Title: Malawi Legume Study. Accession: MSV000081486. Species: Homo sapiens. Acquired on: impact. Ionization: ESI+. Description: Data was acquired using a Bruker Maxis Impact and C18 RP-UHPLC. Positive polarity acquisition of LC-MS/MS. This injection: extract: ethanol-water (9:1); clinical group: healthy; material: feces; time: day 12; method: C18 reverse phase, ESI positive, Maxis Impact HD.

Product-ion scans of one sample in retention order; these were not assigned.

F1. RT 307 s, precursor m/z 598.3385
208.061 999
162.054 351
355.257 180
209.065 142
341.302 111
190.049 107
596.292 97
542.457 93
213.005 85
558.975 85
570.533 79
596.834 77
554.302 73
378.123 71
533.655 71
117.089 69
562.350 69
424.503 67
556.024 67
596.481 67
465.303 65
531.486 65
191.014 63
569.006 63
565.319 61
247.174 59
408.144 59
476.009 57

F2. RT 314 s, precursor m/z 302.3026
302.306 999
278.136 118
263.144 94
106.085 84
150.066 73
284.297 73
206.999 71
275.090 71
126.032 68
282.278 60
105.071 55
107.072 55
251.065 50
117.058 47
137.074 47
222.200 47
254.934 44
282.124 44

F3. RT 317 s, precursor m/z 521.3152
475.317 999
457.305 897
458.301 749
503.308 749
459.341 647
323.081 624
460.352 590
439.301 579
493.314 488
485.284 454
436.274 420
504.302 420
335.887 409
508.334 409
428.108 386
473.293 386
518.320 386
149.059 375
272.989 375
403.331 375
434.253 375
458.060 363
475.250 363
365.316 352
515.211 352
487.529 341
247.097 329
418.279 329

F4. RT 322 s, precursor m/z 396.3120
394.300 999
217.196 341
365.198 298
394.234 298
292.681 280
203.060 231
338.104 213
345.064 207
348.124 207
350.354 207
85.031 195
201.126 195
318.992 195
245.906 189
198.136 183
229.917 171
246.940 171
354.651 171
355.223 171
121.022 158
165.032 158
376.083 158
321.025 152
147.120 146
253.193 146
256.973 146
149.123 140
301.215 140

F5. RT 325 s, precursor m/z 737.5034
737.504 999
455.222 31
726.545 31
664.203 26
689.527 24
712.772 24
708.308 22
353.206 21
184.071 21
436.072 21
482.393 21
341.160 20
365.891 19
456.500 19
318.806 19
497.706 18
549.169 18
617.216 18
667.578 18
681.801 18
688.971 18
699.318 18
116.959 17
280.988 17
473.421 17
670.346 17
361.025 16
437.215 16

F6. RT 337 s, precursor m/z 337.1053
337.105 999
274.906 58
314.028 55
129.074 50
213.247 50
262.963 44
296.829 39
178.117 36
223.957 36
288.913 36
303.141 36
85.102 34
264.091 34
162.868 31
243.088 31
293.010 29
223.755 27
244.864 27
275.084 27
330.930 27

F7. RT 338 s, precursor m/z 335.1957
256.246 999
296.151 964
85.100 861
229.037 861
307.902 861
136.916 826
310.173 826
317.216 826
247.155 758
291.019 758
320.132 758
317.189 689
261.027 654
220.892 585
248.043 585
284.208 585

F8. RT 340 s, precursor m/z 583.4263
583.426 999
329.201 686
311.190 524
330.202 334
347.214 282
312.194 258
208.060 231
209.073 174
293.176 141
343.325 119
191.052 102
429.117 100
210.030 98
544.266 94
273.143 88
348.209 78
398.374 76
162.059 70
349.218 68
464.999 68
431.141 63
180.101 61
358.283 61
154.021 59
190.050 59
497.128 59
155.009 57
208.025 57

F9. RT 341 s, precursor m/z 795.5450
795.548 999
142.936 37
471.125 29
793.223 24
716.307 23
238.951 23
322.296 22
84.079 20
645.326 20
443.053 20
538.507 19
739.500 19
719.578 18
531.081 18
164.923 17
580.917 17
734.235 17
738.514 17
765.331 17
791.110 17
118.094 16
169.022 16
278.178 16
347.212 16
637.314 16
637.388 16
682.456 16
790.454 16

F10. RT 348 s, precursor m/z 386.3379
386.334 999
84.082 233
147.118 185
161.138 178
255.873 168
201.154 164
85.028 157
359.937 157
368.338 147
215.185 140
327.381 137
149.132 130
283.234 127
327.258 127
237.224 120
384.308 120
225.152 113
227.020 113
127.114 110
312.067 110
138.936 106
298.978 99
325.248 99
259.160 92
199.149 89
285.256 89
242.198 86
256.211 86

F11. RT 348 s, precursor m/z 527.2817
142.939 999
341.304 384
527.279 167
160.947 142
524.368 108
423.791 103
184.911 88
232.949 88
216.062 85
379.212 85
434.009 85
491.410 85
360.677 80
285.012 75
467.021 72
141.028 70
164.063 67
187.027 67
321.113 64
341.252 64
373.009 64
110.977 62
137.133 62
324.043 62
399.227 62
509.250 62
420.082 59
503.090 59

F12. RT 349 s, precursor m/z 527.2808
142.940 999
341.303 343
144.935 143
160.951 129
527.282 122
173.022 109
454.231 97
277.088 87
525.245 83
163.035 80
260.125 80
98.982 73
107.085 68
261.146 63
521.218 63
344.981 61
182.123 58
227.134 58
342.313 58
149.122 56
228.092 56
279.099 56
140.063 53
297.083 53
315.187 53
441.147 53
525.285 53
106.054 51

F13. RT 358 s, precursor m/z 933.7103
635.458 999
355.217 958
337.206 500
636.462 417
356.220 176
338.209 100
637.462 100
373.226 100
261.103 89
343.222 83
319.195 71
243.091 52
374.229 30
357.215 23
378.232 17
339.208 17
359.209 16
225.080 16
639.455 16
320.194 14
631.429 13

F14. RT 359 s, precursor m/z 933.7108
635.459 999
355.217 996
337.206 470
636.461 430
356.221 192
373.227 90
261.101 89
338.211 86
637.461 83
319.196 72
343.222 70
243.090 66
357.222 27
339.217 18
225.076 18
374.225 17
631.426 15
639.447 14
341.196 14
320.198 13
262.104 13
636.365 13
635.096 12
638.459 12

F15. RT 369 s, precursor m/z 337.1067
337.106 999
331.215 117
314.146 98
316.177 96
185.012 84
306.175 71
335.234 65
335.324 65
89.060 59
223.129 54
317.130 54
257.859 52
325.122 52
257.146 50
263.128 50
205.076 48
313.694 48
181.087 46
291.132 46
166.077 42
128.060 40
322.231 40
140.973 33

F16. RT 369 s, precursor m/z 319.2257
319.222 999
275.151 285
294.977 105
238.881 90
277.111 88
307.720 85
303.069 73
225.203 70
296.154 70
199.052 53
200.085 53
245.861 53
142.065 50
209.154 50
81.069 48
184.065 45
195.013 43
317.226 43

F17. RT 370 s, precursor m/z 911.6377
911.634 999
378.739 84
215.078 62
341.215 62
365.249 58
409.771 58
823.248 58
473.306 56
349.035 54
900.424 51
184.070 49
142.943 47
565.368 47
360.912 45
871.101 45
168.039 44
421.018 44
748.381 44
781.167 44
329.220 42
487.238 42
515.301 42
573.117 42
771.337 42
104.096 40
269.971 40
292.131 40
387.892 40

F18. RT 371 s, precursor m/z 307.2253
307.227 999
305.241 110
284.044 99
258.974 91
185.082 85
153.001 80
267.074 80
135.124 77
189.955 77
150.032 74
305.135 71
155.147 69
198.042 63
235.017 63
248.935 63
171.019 60
217.990 58
305.209 58
95.081 55
281.140 55
233.918 52
253.095 44

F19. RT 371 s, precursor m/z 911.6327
911.636 999
381.187 52
849.806 48
291.033 44
566.842 41
649.381 41
828.044 40
86.092 36
184.070 36
216.942 33
506.257 33
148.086 32
161.002 32
431.108 32
758.371 32
909.491 32
326.155 31
643.175 31
665.201 31
725.893 31
381.246 29
716.044 29
893.587 28
388.816 27
545.176 27
769.874 27
857.817 27
907.699 27

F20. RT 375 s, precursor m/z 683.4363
683.438 999
216.809 56
488.227 48
337.123 45
337.898 45
225.128 41
480.251 40
654.156 40
177.073 38
245.053 38
259.113 37
313.137 36
566.971 36
152.058 34
182.033 34
365.289 34
449.274 34
228.976 33
599.345 33
680.055 33
267.272 32
325.007 32
380.244 32
136.913 30
278.854 30
287.053 30
395.051 30
421.118 30

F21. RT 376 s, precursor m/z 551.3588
551.358 999
465.254 119
280.101 43
199.090 34
387.083 34
534.384 34
157.081 31
218.909 31
288.151 30
508.034 30
490.371 29
396.206 27
488.376 27
190.169 26
215.023 26
264.265 26
439.034 26
383.013 25
384.234 25
479.268 25
193.991 24
275.278 24
193.004 23
254.001 23
398.971 23
210.894 22
242.955 22
281.070 22

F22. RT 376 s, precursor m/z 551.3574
551.356 999
326.118 20
487.177 20
316.077 19
376.394 19
536.353 19
427.824 18
465.255 18
131.083 18
281.055 18
231.142 17
165.090 17
407.316 17
504.069 17
531.532 17
549.246 17
367.212 16
527.214 16
244.959 15
457.121 15
427.089 15
519.952 15
308.082 14
417.147 14
466.238 14
507.127 14
172.940 14
393.235 14

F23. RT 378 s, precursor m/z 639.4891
357.232 999
339.222 914
639.490 845
375.242 417
340.226 251
358.235 230
321.212 171
376.248 102
345.231 40
341.230 38
273.135 24
339.410 21
380.243 21
322.212 21
337.111 21
338.112 19
325.208 17
323.219 16
377.255 16
359.258 16
398.252 15
637.365 15
342.210 14
339.159 13
357.165 13
371.175 13
139.038 11
360.244 11

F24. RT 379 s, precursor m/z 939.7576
639.490 999
357.233 475
339.222 455
640.493 385
375.244 214
345.238 143
321.211 103
358.236 93
641.497 88
340.225 85
376.247 43
322.215 22
341.226 16
642.495 13
645.503 11
359.237 11
643.484 10
346.245 10
377.246 10

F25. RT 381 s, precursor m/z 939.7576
639.490 999
357.233 442
640.494 427
339.222 387
375.243 204
345.238 107
321.212 83
641.496 83
358.237 82
340.226 68
376.247 42
322.215 17
643.486 17
359.238 15
642.497 14
361.226 13
341.225 13
343.218 11
377.253 11

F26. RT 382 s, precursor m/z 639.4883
357.233 999
339.223 988
639.489 987
375.242 463
358.236 239
321.213 176
340.227 152
376.245 126
359.254 54
341.222 44
260.133 34
193.019 31
417.274 29
313.308 28
227.134 27
337.095 27
631.146 27
332.131 25
338.060 24
211.140 24
339.150 24
373.222 24
357.434 23
636.273 23
234.001 22
262.274 22
356.220 22
593.004 21

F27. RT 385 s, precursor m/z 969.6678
969.670 999
888.841 138
621.417 123
927.281 120
965.713 105
280.174 97
959.359 97
524.315 94
604.129 94
450.796 88
376.268 85
965.145 85
629.284 82
790.686 82
967.505 82
209.129 79
345.265 79
847.233 79
247.102 76
952.370 76
557.835 73
563.149 73
739.006 73
861.724 73
909.236 73
336.892 70
342.994 70
449.854 70

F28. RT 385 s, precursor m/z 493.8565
184.071 999
212.127 439
453.213 336
372.778 310
155.014 293
323.244 293
141.105 284
212.022 284
187.041 250
369.058 250
105.044 241
186.997 233
279.816 233
388.867 233
437.321 233
470.281 233
353.300 224
258.111 215
161.134 207
313.246 207
356.143 207
390.007 207
117.094 198
208.962 198
314.285 198
277.153 190
476.376 190
220.181 181

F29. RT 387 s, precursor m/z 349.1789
349.180 999
282.023 65
310.099 65
119.087 63
226.940 63
315.835 61
228.113 50
233.029 50
260.937 50
224.031 48
261.168 45
262.116 41
279.113 39
347.185 39
226.051 35

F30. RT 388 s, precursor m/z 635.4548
355.216 999
373.226 683
635.461 677
374.238 236
356.222 182
337.212 181
337.105 134
357.233 114
483.152 47
322.250 43
338.108 43
217.109 42
378.226 41
291.190 39
374.197 38
375.226 37
508.320 37
359.197 35
154.061 33
93.071 32
334.183 31
168.070 30
556.858 29
614.503 29
340.266 29
575.207 29
178.062 28
299.136 28

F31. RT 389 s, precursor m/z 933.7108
635.459 999
355.217 499
636.461 419
343.224 377
373.228 353
337.206 122
356.220 104
637.464 85
374.231 74
641.475 39
344.227 25
338.212 19
638.466 13
639.449 12
635.331 11
375.233 10

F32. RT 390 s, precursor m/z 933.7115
635.459 999
355.218 464
636.463 404
343.224 400
373.228 307
337.208 99
356.220 96
637.466 80
374.232 61
641.479 32
344.226 22
338.209 21
638.461 17
375.228 12
357.224 12
639.456 11

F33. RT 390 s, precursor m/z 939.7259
343.224 999
641.476 274
344.226 190
642.480 114
636.463 50
637.466 37
345.230 28
355.219 23
373.228 19
643.483 18
639.456 17
356.221 17
638.467 13
635.461 13

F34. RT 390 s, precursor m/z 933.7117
635.459 999
355.218 480
636.463 382
373.228 324
343.223 320
356.221 99
637.466 94
337.207 90
374.232 60
641.480 50
338.210 23
638.465 18
359.210 17
343.185 15
639.452 15
375.235 14
344.225 11
357.221 10

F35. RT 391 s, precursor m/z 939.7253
343.224 999
641.477 298
344.226 163
642.480 114
637.465 69
636.466 67
355.220 43
373.233 40
639.454 26
356.223 25
635.456 22
343.150 21
643.479 18
345.227 18
642.423 18
321.245 17
374.234 16
640.457 14

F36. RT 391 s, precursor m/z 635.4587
355.216 999
635.458 833
373.228 824
356.222 207
337.105 173
357.235 109
338.107 93
374.229 53
338.171 41
356.181 40
161.027 39
337.203 38
343.133 38
352.185 36
380.250 36
558.299 36
479.212 34
165.097 33
336.194 33
358.015 33
556.845 33
633.429 33
343.219 31
593.464 31
337.254 29
243.130 28
339.292 28
178.051 27

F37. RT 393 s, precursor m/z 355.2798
331.307 999
84.082 740
229.137 684
333.002 647
334.249 573
338.176 555
248.883 518
258.014 518
86.031 481
145.100 462
227.094 462
338.327 444
132.962 425
232.072 425
274.087 407
140.072 388
301.060 388
332.316 388
113.079 370
211.146 370
350.875 370
304.861 351
338.350 351
339.351 351
337.201 333
313.289 314

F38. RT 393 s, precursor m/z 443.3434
443.338 999
109.099 157
395.336 141
195.211 110
423.300 105
95.086 102
173.021 97
295.011 88
300.118 80
155.013 77
205.199 77
248.943 75
383.249 75
85.029 72
422.306 72
98.984 69
165.091 66
227.179 66
424.752 66
175.148 63
237.182 63
345.253 63
276.254 58
180.085 55
320.202 55
424.362 55
441.343 55
203.179 52

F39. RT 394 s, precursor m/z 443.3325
443.333 999
129.143 111
373.013 91
173.026 83
143.111 81
155.017 71
232.064 66
378.847 63
441.375 63
277.214 61
365.190 61
396.193 61
321.236 58
361.040 58
299.227 55
308.858 53
373.225 53
395.362 53
440.368 53
342.227 50
405.248 50
413.338 50
187.153 48
245.227 48
297.026 48
295.029 45
400.198 45
229.040 43

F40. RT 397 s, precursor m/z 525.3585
525.354 999
341.313 170
401.935 124
184.075 110
186.127 108
327.237 100
117.090 93
342.311 91
438.740 87
228.986 73
508.317 73
106.991 70
421.275 70
152.985 68
461.185 68
88.039 60
255.741 58
418.254 58
133.083 56
384.902 56
523.366 56
97.104 54
483.228 54
80.946 52
509.416 52
341.177 50
309.158 48
323.278 48

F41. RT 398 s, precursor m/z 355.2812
331.307 999
332.311 972
305.040 894
231.076 815
77.004 789
339.329 789
135.118 710
159.119 710
331.132 683
75.941 631
222.235 604
121.106 552
133.103 552
177.158 552
179.069 552
229.153 552
99.060 500
307.103 500
329.046 500
238.005 473
287.191 473
137.131 420
237.113 420

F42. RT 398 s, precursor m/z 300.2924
300.295 999
164.151 93
270.138 93
163.145 90
136.120 81
282.289 77
170.018 72
211.147 70
283.260 70
76.946 67
110.105 67
83.086 63
97.107 58
180.967 58
280.263 58
111.113 56
123.118 56
147.118 56
228.979 56
85.098 51
281.208 51
203.962 49
263.235 49
283.292 49
195.061 48
149.139 46
161.131 46
284.261 46

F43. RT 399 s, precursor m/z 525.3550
525.357 999
341.303 201
342.309 100
184.072 86
523.808 78
523.351 75
106.050 73
421.268 71
109.105 68
522.356 62
307.155 55
185.171 51
244.169 49
177.154 48
186.241 48
248.790 47
436.832 47
523.417 47
155.005 45
514.856 45
173.020 44
523.514 44
490.596 40
215.152 38
128.067 37
165.001 37
234.176 37
246.931 34

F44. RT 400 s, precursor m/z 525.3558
525.354 999
341.309 152
184.073 104
422.282 89
173.015 77
509.304 64
342.317 63
508.309 61
451.327 59
444.156 53
445.205 53
125.003 51
106.051 45
155.014 45
233.178 45
371.971 45
354.295 43
478.282 43
339.290 41
318.968 40
505.431 40
95.084 38
109.100 38
197.081 38
375.288 38
522.354 38
104.107 36
177.076 36

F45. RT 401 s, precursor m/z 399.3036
85.027 999
101.074 745
151.155 728
348.191 694
329.220 677
340.114 626
231.053 508
156.094 457
123.118 406
133.084 406
151.991 406
340.224 406
299.160 389
393.033 389
294.317 372
296.292 372
354.204 372
310.197 355
126.102 339
147.077 322
357.228 305
287.223 288
240.242 271
379.311 271

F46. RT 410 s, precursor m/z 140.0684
140.068 999
117.040 107
116.991 71
96.073 47

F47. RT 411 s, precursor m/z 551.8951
117.085 999
498.262 900
531.058 875
342.153 825
167.975 775
300.365 775
88.039 750
99.116 725
435.339 725
165.090 700
266.107 700
338.103 700
550.242 700
542.531 675
437.743 650
481.824 650
549.305 650
162.138 600
184.080 600
157.101 575
233.179 575
240.085 550
381.079 550
415.285 550
435.708 550
459.198 550
523.179 550
525.289 550

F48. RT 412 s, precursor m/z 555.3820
552.409 999
552.631 692
417.098 596
299.319 557
183.135 538
311.286 519
145.102 480
516.315 461
217.114 442
427.913 442
133.106 403
309.077 403
402.893 403
356.260 384
553.224 384
265.236 365
249.248 346
421.194 346
233.174 327
300.286 307
411.381 307
472.345 307
511.889 307

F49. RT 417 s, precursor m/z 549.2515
549.254 999
546.491 359
521.255 215
546.359 181
420.247 153
507.586 128
405.202 109
421.243 109
421.716 97
456.952 97
357.732 94
247.074 91
376.346 91
433.202 87
493.264 87
503.200 87
341.315 81
372.141 81
547.338 81
163.041 78
433.167 78
259.177 75
265.997 75
342.914 75
495.339 75
155.014 72
422.247 72
448.227 72

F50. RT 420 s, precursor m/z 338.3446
338.346 999
95.086 255
321.329 213
322.324 151
226.261 121
162.999 108
316.187 108
189.046 102
150.048 85
293.038 85
336.118 85
297.352 82
83.083 79
139.109 79
284.964 79
97.065 75
300.966 75
329.191 75
271.946 72
330.212 72
97.099 69
149.124 69
247.244 69
288.949 69
193.056 65
198.188 65
275.065 65
167.080 62

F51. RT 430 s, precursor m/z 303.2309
303.229 999
261.145 159
95.091 132
299.230 128
279.915 91
202.879 81
295.205 78
203.083 74
295.301 74
121.097 71
274.812 61
285.086 61
